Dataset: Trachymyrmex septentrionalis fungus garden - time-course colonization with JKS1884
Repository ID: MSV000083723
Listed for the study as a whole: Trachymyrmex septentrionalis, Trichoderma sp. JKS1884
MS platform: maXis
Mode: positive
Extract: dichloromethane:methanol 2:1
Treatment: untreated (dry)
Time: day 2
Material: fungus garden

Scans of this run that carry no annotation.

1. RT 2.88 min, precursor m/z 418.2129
116.073 Th / 9
144.103 Th / 18
202.107 Th / 40
213.124 Th / 22
216.124 Th / 13
233.140 Th / 8
244.120 Th / 12
248.111 Th / 27
258.087 Th / 100
259.088 Th / 10
261.134 Th / 22
262.129 Th / 64
376.200 Th / 24
413.164 Th / 18

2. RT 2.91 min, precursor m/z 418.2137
213.123 Th / 13
216.119 Th / 5
233.144 Th / 6
248.112 Th / 11
251.148 Th / 5
258.087 Th / 100
259.089 Th / 16
261.135 Th / 8
262.129 Th / 10
276.098 Th / 6
279.143 Th / 11
376.196 Th / 11
377.208 Th / 6
413.167 Th / 16

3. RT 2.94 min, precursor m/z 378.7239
110.073 Th / 26
116.074 Th / 31
120.083 Th / 26
166.061 Th / 46
205.060 Th / 26
213.123 Th / 60
233.138 Th / 28
237.138 Th / 82
261.135 Th / 43
262.132 Th / 20
279.142 Th / 42
350.217 Th / 80
376.197 Th / 100
377.195 Th / 21

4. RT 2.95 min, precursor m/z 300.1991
102.093 Th / 33
115.041 Th / 9
123.118 Th / 49
132.102 Th / 8
143.120 Th / 53
145.050 Th / 26
159.066 Th / 24
173.131 Th / 8
189.128 Th / 16
202.108 Th / 100
203.111 Th / 13
216.123 Th / 89
239.091 Th / 15
245.146 Th / 10

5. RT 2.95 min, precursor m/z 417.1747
110.071 Th / 3
166.054 Th / 5
178.050 Th / 10
190.051 Th / 4
213.123 Th / 5
234.112 Th / 19
235.113 Th / 4
248.112 Th / 10
258.088 Th / 100
259.089 Th / 16
276.096 Th / 4

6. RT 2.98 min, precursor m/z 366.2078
116.073 Th / 9
144.103 Th / 12
148.078 Th / 19
166.061 Th / 11
208.097 Th / 100
209.101 Th / 14
213.124 Th / 7
220.115 Th / 12
233.142 Th / 11
251.146 Th / 5
261.135 Th / 14
279.150 Th / 12
309.155 Th / 22
310.160 Th / 7

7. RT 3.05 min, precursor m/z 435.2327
98.098 Th / 7
132.082 Th / 3
133.051 Th / 66
134.053 Th / 7
144.103 Th / 10
216.121 Th / 3
234.111 Th / 10
258.132 Th / 13
259.139 Th / 4
276.143 Th / 100
277.150 Th / 15

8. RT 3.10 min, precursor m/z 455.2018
105.073 Th / 4
120.081 Th / 8
130.066 Th / 4
132.082 Th / 60
133.084 Th / 5
155.120 Th / 4
178.087 Th / 100
179.091 Th / 13
200.138 Th / 18
228.133 Th / 7
250.107 Th / 4
278.103 Th / 11
296.113 Th / 71
297.118 Th / 13

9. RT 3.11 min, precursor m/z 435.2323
98.100 Th / 10
115.042 Th / 5
120.084 Th / 4
132.067 Th / 6
133.051 Th / 83
134.057 Th / 5
144.104 Th / 22
155.118 Th / 4
230.138 Th / 4
234.114 Th / 5
258.134 Th / 23
259.137 Th / 5
276.143 Th / 100
277.147 Th / 10

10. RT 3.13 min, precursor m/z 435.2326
98.099 Th / 8
133.051 Th / 100
134.055 Th / 4
144.103 Th / 19
155.118 Th / 6
201.125 Th / 4
230.138 Th / 10
234.112 Th / 4
257.186 Th / 4
258.133 Th / 25
259.135 Th / 5
276.143 Th / 98
277.147 Th / 9
278.149 Th / 3

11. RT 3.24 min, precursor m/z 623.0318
289.943 Th / 7
331.953 Th / 11
351.959 Th / 8
393.969 Th / 21
413.975 Th / 13
415.972 Th / 13
455.987 Th / 19
457.982 Th / 7
475.992 Th / 21
477.989 Th / 35
540.005 Th / 100
541.009 Th / 11
558.017 Th / 33
623.031 Th / 85

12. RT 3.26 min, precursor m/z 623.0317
289.944 Th / 6
331.954 Th / 12
351.959 Th / 9
393.970 Th / 24
413.976 Th / 16
415.972 Th / 14
455.987 Th / 20
457.983 Th / 7
475.993 Th / 23
477.988 Th / 40
540.005 Th / 100
541.007 Th / 12
558.016 Th / 36
623.031 Th / 100

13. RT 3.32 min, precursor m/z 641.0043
162.060 Th / 9
213.121 Th / 29
227.173 Th / 15
288.980 Th / 10
375.186 Th / 9
415.217 Th / 15
465.210 Th / 10
518.014 Th / 11
539.998 Th / 11
601.922 Th / 9
602.024 Th / 100
603.026 Th / 25
639.290 Th / 13
641.001 Th / 22

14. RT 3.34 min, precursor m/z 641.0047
128.070 Th / 7
141.105 Th / 5
186.089 Th / 7
213.120 Th / 12
316.168 Th / 7
427.020 Th / 7
502.051 Th / 7
540.002 Th / 10
565.210 Th / 6
582.030 Th / 8
602.024 Th / 100
603.031 Th / 10
639.339 Th / 7
640.996 Th / 16

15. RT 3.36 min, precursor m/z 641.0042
167.078 Th / 7
202.128 Th / 7
213.126 Th / 20
280.133 Th / 7
312.138 Th / 6
331.146 Th / 6
375.138 Th / 7
404.181 Th / 7
422.159 Th / 6
540.011 Th / 6
582.011 Th / 15
601.952 Th / 11
602.023 Th / 100
603.028 Th / 15

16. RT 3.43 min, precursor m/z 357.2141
123.118 Th / 24
130.069 Th / 11
131.088 Th / 8
136.079 Th / 9
145.049 Th / 9
159.067 Th / 28
159.115 Th / 7
176.091 Th / 17
199.178 Th / 11
202.107 Th / 69
216.124 Th / 100
217.131 Th / 13
221.114 Th / 9
228.125 Th / 9

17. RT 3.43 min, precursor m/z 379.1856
115.061 Th / 7
122.028 Th / 20
142.034 Th / 7
159.085 Th / 100
160.087 Th / 15
161.048 Th / 7
161.088 Th / 9
177.092 Th / 8
189.038 Th / 12
245.157 Th / 7
259.131 Th / 8
331.213 Th / 12
377.191 Th / 12
377.233 Th / 14

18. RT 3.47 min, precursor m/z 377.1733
105.002 Th / 4
109.102 Th / 7
122.029 Th / 23
127.114 Th / 11
130.052 Th / 8
142.033 Th / 13
159.086 Th / 100
160.087 Th / 9
170.030 Th / 3
178.051 Th / 6
188.039 Th / 9
234.045 Th / 4
234.118 Th / 10

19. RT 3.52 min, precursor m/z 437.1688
114.058 Th / 7
202.108 Th / 10
316.063 Th / 12
318.057 Th / 9
334.052 Th / 7
346.070 Th / 7
348.082 Th / 12
349.090 Th / 8
378.096 Th / 100
379.096 Th / 36
380.100 Th / 8
420.146 Th / 35
421.149 Th / 7
437.172 Th / 20

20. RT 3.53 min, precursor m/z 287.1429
138.130 Th / 5
159.085 Th / 5
184.134 Th / 25
216.106 Th / 100
217.109 Th / 13
218.100 Th / 4

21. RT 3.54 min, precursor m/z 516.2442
220.098 Th / 100
221.103 Th / 12
248.091 Th / 14

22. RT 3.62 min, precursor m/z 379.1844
120.083 Th / 3
178.050 Th / 28
179.055 Th / 3
204.035 Th / 3
204.067 Th / 14
220.067 Th / 6
220.097 Th / 100
221.100 Th / 14
222.077 Th / 13
232.055 Th / 9
233.070 Th / 5
234.111 Th / 23
235.092 Th / 4
275.079 Th / 7

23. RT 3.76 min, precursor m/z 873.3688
310.170 Th / 5
433.172 Th / 22
434.195 Th / 3
463.118 Th / 5
463.185 Th / 100
464.186 Th / 24
539.994 Th / 3

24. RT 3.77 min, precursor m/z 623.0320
289.942 Th / 7
331.952 Th / 13
351.959 Th / 9
393.970 Th / 22
413.975 Th / 14
415.972 Th / 13
455.986 Th / 19
457.983 Th / 6
475.994 Th / 23
477.989 Th / 36
540.005 Th / 100
541.008 Th / 12
558.016 Th / 33
623.031 Th / 93

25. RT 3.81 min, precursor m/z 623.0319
289.943 Th / 8
331.953 Th / 12
351.959 Th / 9
393.970 Th / 25
413.976 Th / 15
415.972 Th / 14
455.987 Th / 22
457.982 Th / 7
475.993 Th / 24
477.989 Th / 43
540.006 Th / 100
541.008 Th / 13
558.016 Th / 36
623.032 Th / 99

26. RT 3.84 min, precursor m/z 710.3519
116.077 Th / 8
177.052 Th / 9
213.122 Th / 33
220.098 Th / 76
221.105 Th / 16
248.092 Th / 100
249.094 Th / 17
357.148 Th / 12
385.148 Th / 94
386.154 Th / 34
470.238 Th / 9
498.241 Th / 38
499.242 Th / 15
622.028 Th / 12

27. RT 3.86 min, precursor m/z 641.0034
100.063 Th / 6
110.074 Th / 7
201.123 Th / 7
213.121 Th / 7
214.108 Th / 6
287.105 Th / 8
304.107 Th / 6
539.996 Th / 7
582.024 Th / 8
601.949 Th / 11
602.023 Th / 100
603.017 Th / 10
622.012 Th / 9
623.019 Th / 8

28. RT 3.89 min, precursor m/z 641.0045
166.050 Th / 5
174.131 Th / 4
177.059 Th / 8
213.126 Th / 6
385.184 Th / 6
417.150 Th / 4
476.970 Th / 5
480.186 Th / 5
539.996 Th / 5
542.020 Th / 4
582.024 Th / 6
602.025 Th / 100
604.032 Th / 5
641.000 Th / 9

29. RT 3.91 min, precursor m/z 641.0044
176.084 Th / 6
177.126 Th / 7
207.126 Th / 7
229.155 Th / 7
241.112 Th / 9
245.176 Th / 7
259.126 Th / 7
455.998 Th / 7
540.008 Th / 7
583.021 Th / 7
602.029 Th / 100
603.026 Th / 24
637.959 Th / 6
641.007 Th / 9

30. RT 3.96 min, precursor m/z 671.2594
148.962 Th / 5
177.059 Th / 5
243.164 Th / 5
313.111 Th / 4
359.165 Th / 5
403.128 Th / 6
457.003 Th / 6
563.305 Th / 5
602.022 Th / 9
623.021 Th / 9
641.236 Th / 8
657.226 Th / 5
669.328 Th / 5
671.257 Th / 100

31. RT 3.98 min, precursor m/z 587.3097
116.074 Th / 7
178.052 Th / 7
213.124 Th / 100
214.126 Th / 8
232.097 Th / 8
234.113 Th / 75
235.115 Th / 12
262.107 Th / 24
263.109 Th / 5
558.018 Th / 7

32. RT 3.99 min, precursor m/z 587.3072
116.073 Th / 8
178.050 Th / 11
192.067 Th / 3
213.124 Th / 100
214.126 Th / 12
232.099 Th / 4
234.113 Th / 96
235.116 Th / 15
262.106 Th / 24
263.111 Th / 6
558.018 Th / 7

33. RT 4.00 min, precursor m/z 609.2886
129.064 Th / 7
177.055 Th / 8
213.124 Th / 10
234.114 Th / 8
235.104 Th / 20
251.136 Th / 8
259.172 Th / 17
260.167 Th / 8
369.174 Th / 22
409.135 Th / 8
496.225 Th / 7
512.242 Th / 11
513.239 Th / 16
609.285 Th / 100

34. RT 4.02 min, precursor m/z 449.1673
117.034 Th / 17
136.063 Th / 12
136.078 Th / 8
145.032 Th / 34
149.061 Th / 12
177.056 Th / 87
178.056 Th / 26
269.103 Th / 12
280.149 Th / 9
290.081 Th / 9
325.100 Th / 8
336.082 Th / 100
337.082 Th / 22
449.173 Th / 44

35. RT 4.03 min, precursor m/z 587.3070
116.072 Th / 16
178.053 Th / 17
213.126 Th / 100
214.130 Th / 8
216.128 Th / 6
232.099 Th / 15
234.115 Th / 63
258.117 Th / 8
262.106 Th / 43
263.109 Th / 11
331.003 Th / 7
476.000 Th / 11
558.017 Th / 35
559.023 Th / 8

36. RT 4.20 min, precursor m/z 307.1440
119.050 Th / 21
144.084 Th / 16
147.046 Th / 100
148.050 Th / 17

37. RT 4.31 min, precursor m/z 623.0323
289.943 Th / 7
331.953 Th / 13
351.959 Th / 9
393.970 Th / 24
413.975 Th / 15
415.971 Th / 16
455.988 Th / 21
457.982 Th / 7
475.993 Th / 27
477.989 Th / 43
540.006 Th / 100
541.010 Th / 13
558.017 Th / 38
623.032 Th / 98

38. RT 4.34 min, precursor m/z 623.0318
289.943 Th / 7
331.954 Th / 14
351.959 Th / 9
393.969 Th / 24
413.976 Th / 15
415.972 Th / 13
455.987 Th / 18
457.981 Th / 6
475.993 Th / 25
477.989 Th / 39
540.006 Th / 100
541.010 Th / 12
558.017 Th / 34
623.033 Th / 90

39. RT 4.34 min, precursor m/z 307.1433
107.051 Th / 4
119.051 Th / 28
144.082 Th / 31
147.046 Th / 100
148.048 Th / 16
163.111 Th / 14

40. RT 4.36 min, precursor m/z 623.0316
289.943 Th / 6
331.954 Th / 11
351.959 Th / 7
393.970 Th / 22
413.976 Th / 15
415.972 Th / 12
455.987 Th / 20
457.984 Th / 7
475.994 Th / 23
477.989 Th / 38
540.006 Th / 98
541.010 Th / 12
558.017 Th / 32
623.032 Th / 100

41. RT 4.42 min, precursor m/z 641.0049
168.000 Th / 4
177.056 Th / 5
289.150 Th / 5
313.116 Th / 5
374.100 Th / 5
455.981 Th / 5
518.014 Th / 7
540.001 Th / 8
547.179 Th / 5
550.627 Th / 5
582.018 Th / 7
602.023 Th / 100
603.019 Th / 10
617.958 Th / 7

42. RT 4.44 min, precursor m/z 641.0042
155.075 Th / 7
177.055 Th / 7
239.061 Th / 8
248.133 Th / 7
323.133 Th / 9
335.215 Th / 7
351.261 Th / 8
425.258 Th / 7
578.892 Th / 7
585.019 Th / 7
602.019 Th / 100
603.027 Th / 14
622.017 Th / 9
641.006 Th / 11

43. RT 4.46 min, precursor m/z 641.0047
147.044 Th / 23
177.052 Th / 14
247.092 Th / 16
268.108 Th / 18
281.182 Th / 10
297.095 Th / 15
319.096 Th / 10
477.196 Th / 11
540.003 Th / 10
552.527 Th / 11
602.030 Th / 100
603.029 Th / 31
617.973 Th / 10
639.335 Th / 9

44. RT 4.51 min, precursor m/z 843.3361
145.033 Th / 27
159.098 Th / 7
173.134 Th / 8
177.025 Th / 10
177.055 Th / 100
178.054 Th / 23
207.064 Th / 10
209.080 Th / 13
218.090 Th / 8
223.127 Th / 11
335.089 Th / 11
353.101 Th / 16
367.118 Th / 30
386.140 Th / 8

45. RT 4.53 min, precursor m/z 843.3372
145.028 Th / 9
177.056 Th / 100
178.059 Th / 9
209.080 Th / 8
213.061 Th / 6
217.086 Th / 8
246.114 Th / 8
263.137 Th / 12
306.138 Th / 7
335.103 Th / 11
353.095 Th / 24
354.104 Th / 9
367.128 Th / 16
390.139 Th / 6

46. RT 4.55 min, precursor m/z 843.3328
177.054 Th / 100
191.071 Th / 7
192.077 Th / 8
201.126 Th / 7
225.108 Th / 8
246.118 Th / 7
276.148 Th / 6
327.116 Th / 7
335.079 Th / 7
353.100 Th / 17
354.106 Th / 7
367.118 Th / 11
459.045 Th / 7
622.044 Th / 9

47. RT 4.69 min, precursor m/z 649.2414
145.029 Th / 9
147.057 Th / 15
177.057 Th / 45
192.038 Th / 7
193.081 Th / 7
212.125 Th / 7
218.074 Th / 7
247.079 Th / 10
266.157 Th / 7
357.009 Th / 8
387.213 Th / 7
431.059 Th / 7
457.173 Th / 7
649.243 Th / 100

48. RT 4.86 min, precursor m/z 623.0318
289.943 Th / 6
331.954 Th / 12
351.959 Th / 9
393.971 Th / 22
413.977 Th / 15
415.972 Th / 14
455.987 Th / 20
457.983 Th / 6
475.994 Th / 22
477.989 Th / 39
540.005 Th / 100
541.009 Th / 11
558.017 Th / 36
623.032 Th / 85

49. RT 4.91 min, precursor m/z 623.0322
289.943 Th / 8
331.953 Th / 12
351.960 Th / 7
393.970 Th / 22
413.976 Th / 15
415.971 Th / 15
455.987 Th / 21
457.982 Th / 6
475.994 Th / 24
477.987 Th / 41
540.005 Th / 100
541.008 Th / 13
558.016 Th / 35
623.032 Th / 98

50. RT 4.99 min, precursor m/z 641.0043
153.998 Th / 12
159.064 Th / 10
163.043 Th / 11
163.063 Th / 11
181.046 Th / 10
307.027 Th / 12
333.056 Th / 10
395.242 Th / 13
401.213 Th / 13
456.004 Th / 18
457.988 Th / 12
602.021 Th / 100
603.035 Th / 16
640.998 Th / 15

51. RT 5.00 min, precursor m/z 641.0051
119.054 Th / 11
158.983 Th / 11
261.165 Th / 20
279.244 Th / 13
296.038 Th / 12
307.957 Th / 10
365.303 Th / 10
438.278 Th / 12
540.000 Th / 24
562.013 Th / 11
602.021 Th / 100
603.036 Th / 12
617.954 Th / 11
641.000 Th / 15

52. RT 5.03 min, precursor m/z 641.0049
147.041 Th / 9
261.143 Th / 7
319.154 Th / 7
336.110 Th / 8
358.043 Th / 7
361.082 Th / 7
367.247 Th / 7
443.205 Th / 7
517.994 Th / 11
538.628 Th / 7
602.017 Th / 100
603.037 Th / 9
622.038 Th / 8
641.005 Th / 14

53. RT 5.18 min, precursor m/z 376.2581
126.057 Th / 2
208.144 Th / 5
209.129 Th / 20
210.131 Th / 2
218.130 Th / 8
219.115 Th / 2
275.174 Th / 10
292.201 Th / 27
293.187 Th / 18
294.189 Th / 3
302.186 Th / 34
303.189 Th / 6
358.247 Th / 3
376.258 Th / 100

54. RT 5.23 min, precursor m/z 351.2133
102.096 Th / 8
129.025 Th / 7
203.061 Th / 6
207.015 Th / 6
211.080 Th / 5
211.095 Th / 7
249.101 Th / 5
258.167 Th / 5
282.278 Th / 6
309.949 Th / 6
311.183 Th / 5
316.939 Th / 5
349.135 Th / 6
351.212 Th / 100

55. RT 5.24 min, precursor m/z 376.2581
126.055 Th / 5
208.146 Th / 6
209.129 Th / 31
210.112 Th / 7
218.130 Th / 13
219.114 Th / 5
274.181 Th / 4
275.172 Th / 13
292.200 Th / 34
293.188 Th / 25
294.193 Th / 5
302.185 Th / 41
303.183 Th / 8
376.258 Th / 100

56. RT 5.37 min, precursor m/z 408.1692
121.031 Th / 31
149.061 Th / 100
150.064 Th / 9
167.070 Th / 10
195.106 Th / 6
205.017 Th / 5
217.082 Th / 14
241.034 Th / 7
259.049 Th / 43
260.052 Th / 5
287.080 Th / 20
297.097 Th / 10
315.111 Th / 44
316.114 Th / 7

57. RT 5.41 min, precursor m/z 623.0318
289.945 Th / 7
331.953 Th / 11
351.958 Th / 8
393.970 Th / 24
413.976 Th / 14
415.972 Th / 14
455.988 Th / 21
457.981 Th / 7
475.992 Th / 24
477.988 Th / 39
540.005 Th / 100
541.008 Th / 12
558.016 Th / 33
623.032 Th / 92

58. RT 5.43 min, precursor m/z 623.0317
289.942 Th / 7
331.952 Th / 14
351.961 Th / 8
353.955 Th / 7
393.970 Th / 23
413.976 Th / 15
415.973 Th / 14
455.988 Th / 19
475.992 Th / 22
477.989 Th / 40
540.005 Th / 100
541.008 Th / 11
558.017 Th / 35
623.032 Th / 90

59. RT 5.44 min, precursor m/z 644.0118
169.030 Th / 4
182.978 Th / 4
183.962 Th / 4
184.077 Th / 4
277.095 Th / 4
331.187 Th / 100
332.192 Th / 31
333.186 Th / 13
335.219 Th / 9
365.160 Th / 8
383.178 Th / 5
582.022 Th / 5
601.997 Th / 6
602.027 Th / 8

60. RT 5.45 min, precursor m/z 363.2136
141.064 Th / 6
187.111 Th / 6
202.108 Th / 8
205.083 Th / 6
241.035 Th / 5
247.098 Th / 6
249.109 Th / 10
258.110 Th / 6
289.081 Th / 5
307.097 Th / 5
315.091 Th / 5
331.201 Th / 5
335.248 Th / 6
363.213 Th / 100

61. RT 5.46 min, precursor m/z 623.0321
289.944 Th / 8
331.953 Th / 12
351.959 Th / 9
393.971 Th / 19
413.976 Th / 11
415.972 Th / 14
455.987 Th / 19
457.982 Th / 6
475.994 Th / 24
477.988 Th / 39
540.006 Th / 100
541.008 Th / 11
558.016 Th / 34
623.032 Th / 99

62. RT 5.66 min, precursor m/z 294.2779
95.090 Th / 75
98.972 Th / 49
105.072 Th / 45
108.058 Th / 87
111.046 Th / 45
114.093 Th / 53
132.887 Th / 45
177.127 Th / 45
191.116 Th / 45
202.109 Th / 100
203.110 Th / 49
261.136 Th / 74
283.014 Th / 47
294.278 Th / 50

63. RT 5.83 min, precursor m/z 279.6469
95.089 Th / 10
104.110 Th / 23
149.014 Th / 17
167.025 Th / 10
181.033 Th / 15
184.075 Th / 100
185.078 Th / 8
190.968 Th / 17
198.968 Th / 10
216.982 Th / 17
224.107 Th / 8
228.978 Th / 19
240.102 Th / 19
244.018 Th / 7

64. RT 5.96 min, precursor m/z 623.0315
289.942 Th / 6
331.953 Th / 11
351.960 Th / 9
393.969 Th / 23
413.976 Th / 14
415.971 Th / 16
455.988 Th / 18
457.982 Th / 7
475.992 Th / 22
477.988 Th / 40
540.006 Th / 100
541.009 Th / 13
558.017 Th / 34
623.032 Th / 88

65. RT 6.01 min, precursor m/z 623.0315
289.941 Th / 7
331.953 Th / 12
351.959 Th / 8
353.954 Th / 6
393.969 Th / 21
413.976 Th / 11
415.972 Th / 13
455.986 Th / 19
475.993 Th / 21
477.989 Th / 41
540.005 Th / 100
541.007 Th / 11
558.015 Th / 34
623.031 Th / 97

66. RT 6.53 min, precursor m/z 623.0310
289.943 Th / 8
331.953 Th / 9
351.961 Th / 7
393.971 Th / 25
413.977 Th / 14
415.973 Th / 14
455.986 Th / 24
457.982 Th / 7
475.993 Th / 22
477.988 Th / 40
540.006 Th / 100
541.009 Th / 13
558.015 Th / 32
623.033 Th / 94

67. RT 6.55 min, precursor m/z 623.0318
289.942 Th / 6
331.953 Th / 12
351.959 Th / 9
393.970 Th / 25
413.977 Th / 15
415.972 Th / 14
455.987 Th / 22
457.984 Th / 6
475.992 Th / 23
477.989 Th / 37
540.006 Th / 100
541.009 Th / 10
558.017 Th / 36
623.032 Th / 90

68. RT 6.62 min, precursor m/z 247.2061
107.052 Th / 100
108.055 Th / 18
121.065 Th / 6
124.089 Th / 31
124.138 Th / 5
125.088 Th / 5
135.082 Th / 92
136.089 Th / 6
143.086 Th / 3
148.089 Th / 11
149.097 Th / 4
161.052 Th / 3
163.114 Th / 37

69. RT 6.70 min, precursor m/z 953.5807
282.180 Th / 26
355.199 Th / 22
375.228 Th / 12
395.270 Th / 14
440.249 Th / 38
441.250 Th / 10
568.308 Th / 15
652.376 Th / 10
653.357 Th / 26
738.411 Th / 29
769.486 Th / 100
770.486 Th / 35
771.488 Th / 8
852.498 Th / 13

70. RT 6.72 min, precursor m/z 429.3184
109.101 Th / 6
119.038 Th / 7
138.992 Th / 8
147.082 Th / 12
159.083 Th / 8
171.082 Th / 12
201.137 Th / 7
207.001 Th / 7
242.996 Th / 6
265.156 Th / 6
311.202 Th / 8
325.239 Th / 7
405.042 Th / 8
429.320 Th / 100

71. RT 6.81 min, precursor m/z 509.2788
175.034 Th / 3
208.086 Th / 3
233.113 Th / 4
242.292 Th / 3
256.270 Th / 3
284.326 Th / 4
311.253 Th / 5
453.214 Th / 18
465.300 Th / 3
493.279 Th / 3
509.278 Th / 100

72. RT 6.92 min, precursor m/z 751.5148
95.091 Th / 7
108.090 Th / 6
184.075 Th / 7
233.017 Th / 6
261.232 Th / 5
294.918 Th / 6
328.224 Th / 5
396.242 Th / 6
464.080 Th / 5
467.304 Th / 5
491.167 Th / 5
606.547 Th / 6
749.438 Th / 8
751.518 Th / 100

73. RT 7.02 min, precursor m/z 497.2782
104.109 Th / 5
109.067 Th / 4
243.170 Th / 3
309.129 Th / 3
324.373 Th / 4
338.086 Th / 3
385.150 Th / 4
441.220 Th / 23
442.223 Th / 10
459.231 Th / 3
494.561 Th / 6
495.298 Th / 3
495.562 Th / 3
497.278 Th / 100

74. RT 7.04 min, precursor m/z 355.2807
107.054 Th / 3
111.105 Th / 2
117.074 Th / 2
163.113 Th / 2
168.175 Th / 2
175.153 Th / 2
215.092 Th / 2
235.095 Th / 2
245.226 Th / 2
335.176 Th / 3
336.374 Th / 2
337.275 Th / 2
338.378 Th / 4
355.280 Th / 100

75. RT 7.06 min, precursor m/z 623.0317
289.943 Th / 6
331.954 Th / 11
351.960 Th / 7
393.969 Th / 21
413.976 Th / 11
415.974 Th / 11
455.987 Th / 19
475.993 Th / 22
477.988 Th / 38
478.987 Th / 6
540.005 Th / 93
541.008 Th / 13
558.015 Th / 35
623.032 Th / 100

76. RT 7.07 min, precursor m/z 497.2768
96.090 Th / 8
184.076 Th / 11
221.110 Th / 7
245.067 Th / 7
303.125 Th / 8
338.193 Th / 7
395.215 Th / 44
396.238 Th / 8
441.218 Th / 23
442.224 Th / 8
463.281 Th / 11
464.295 Th / 7
495.343 Th / 7
497.276 Th / 100

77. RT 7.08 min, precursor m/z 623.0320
289.943 Th / 7
331.953 Th / 11
351.962 Th / 7
393.969 Th / 21
413.977 Th / 15
415.970 Th / 13
455.987 Th / 19
457.982 Th / 6
475.993 Th / 24
477.989 Th / 38
540.006 Th / 100
541.009 Th / 13
558.017 Th / 35
623.032 Th / 90

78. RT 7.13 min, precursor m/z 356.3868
100.111 Th / 4
296.330 Th / 35
297.334 Th / 12
338.378 Th / 100
339.380 Th / 25
354.376 Th / 8
354.405 Th / 13
356.387 Th / 27

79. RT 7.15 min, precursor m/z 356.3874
100.113 Th / 3
296.330 Th / 30
297.333 Th / 11
338.377 Th / 100
339.381 Th / 21
354.367 Th / 5
354.412 Th / 5
356.385 Th / 12

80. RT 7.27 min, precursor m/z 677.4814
133.083 Th / 3
184.073 Th / 4
243.175 Th / 3
245.043 Th / 3
254.829 Th / 2
348.286 Th / 4
353.263 Th / 3
406.401 Th / 3
408.269 Th / 3
463.375 Th / 3
476.401 Th / 3
551.327 Th / 3
604.290 Th / 3
677.481 Th / 100

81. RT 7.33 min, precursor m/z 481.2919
96.085 Th / 2
125.134 Th / 2
129.060 Th / 2
133.093 Th / 4
151.091 Th / 2
176.014 Th / 1
177.125 Th / 2
235.091 Th / 2
325.213 Th / 3
355.222 Th / 48
356.222 Th / 17
358.279 Th / 2
479.342 Th / 3
481.291 Th / 100

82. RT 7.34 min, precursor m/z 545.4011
123.081 Th / 3
142.123 Th / 3
146.063 Th / 3
149.138 Th / 3
174.070 Th / 3
174.098 Th / 3
199.153 Th / 3
221.044 Th / 3
237.138 Th / 3
263.085 Th / 3
317.203 Th / 3
339.215 Th / 4
460.266 Th / 3
545.399 Th / 100

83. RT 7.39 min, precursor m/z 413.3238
107.089 Th / 6
111.080 Th / 7
131.086 Th / 8
149.132 Th / 6
173.095 Th / 6
173.136 Th / 7
185.136 Th / 7
187.147 Th / 8
189.001 Th / 6
197.140 Th / 10
211.151 Th / 8
228.142 Th / 6
269.192 Th / 11
413.324 Th / 100

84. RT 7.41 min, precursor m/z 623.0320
289.944 Th / 6
331.953 Th / 12
351.959 Th / 9
393.970 Th / 23
413.976 Th / 15
415.973 Th / 12
455.987 Th / 23
457.983 Th / 6
475.992 Th / 22
477.988 Th / 38
540.005 Th / 100
541.008 Th / 11
558.016 Th / 32
623.032 Th / 95

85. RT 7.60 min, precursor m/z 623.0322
289.941 Th / 7
331.953 Th / 14
351.959 Th / 11
393.971 Th / 25
413.976 Th / 16
415.971 Th / 15
455.985 Th / 22
457.982 Th / 9
475.993 Th / 23
477.989 Th / 44
540.005 Th / 100
541.013 Th / 10
558.016 Th / 37
623.032 Th / 93

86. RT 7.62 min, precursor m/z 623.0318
289.943 Th / 6
331.953 Th / 14
351.959 Th / 8
393.970 Th / 23
413.976 Th / 16
415.971 Th / 15
455.987 Th / 23
457.983 Th / 6
475.993 Th / 23
477.989 Th / 43
540.005 Th / 100
541.009 Th / 12
558.015 Th / 37
623.031 Th / 89

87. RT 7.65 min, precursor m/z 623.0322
289.942 Th / 6
331.952 Th / 11
351.959 Th / 10
393.970 Th / 22
413.976 Th / 15
415.970 Th / 15
455.988 Th / 20
457.984 Th / 8
475.994 Th / 24
477.989 Th / 39
540.006 Th / 100
541.009 Th / 12
558.017 Th / 32
623.032 Th / 81

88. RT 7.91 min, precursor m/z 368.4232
108.083 Th / 2
125.004 Th / 2
164.930 Th / 2
176.002 Th / 2
184.076 Th / 9
191.105 Th / 2
192.068 Th / 2
200.238 Th / 13
218.986 Th / 2
257.099 Th / 2
325.333 Th / 2
366.412 Th / 2
368.424 Th / 100

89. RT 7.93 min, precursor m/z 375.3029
157.103 Th / 22
195.119 Th / 29
196.120 Th / 16
197.131 Th / 23
207.120 Th / 16
209.136 Th / 32
211.148 Th / 24
223.149 Th / 19
234.143 Th / 16
235.148 Th / 48
249.164 Th / 97
250.170 Th / 59
251.178 Th / 56
375.300 Th / 100

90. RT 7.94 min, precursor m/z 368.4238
97.068 Th / 2
106.078 Th / 2
109.107 Th / 2
184.072 Th / 10
200.240 Th / 18
201.238 Th / 3
206.189 Th / 6
228.230 Th / 2
228.268 Th / 7
234.220 Th / 3
243.095 Th / 2
323.329 Th / 3
325.215 Th / 2
368.424 Th / 100

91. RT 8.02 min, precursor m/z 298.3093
97.065 Th / 8
102.094 Th / 5
103.099 Th / 9
111.047 Th / 7
121.103 Th / 10
149.135 Th / 5
209.148 Th / 11
232.882 Th / 6
238.157 Th / 6
241.148 Th / 6
255.293 Th / 6
256.261 Th / 8
281.244 Th / 10
298.309 Th / 100
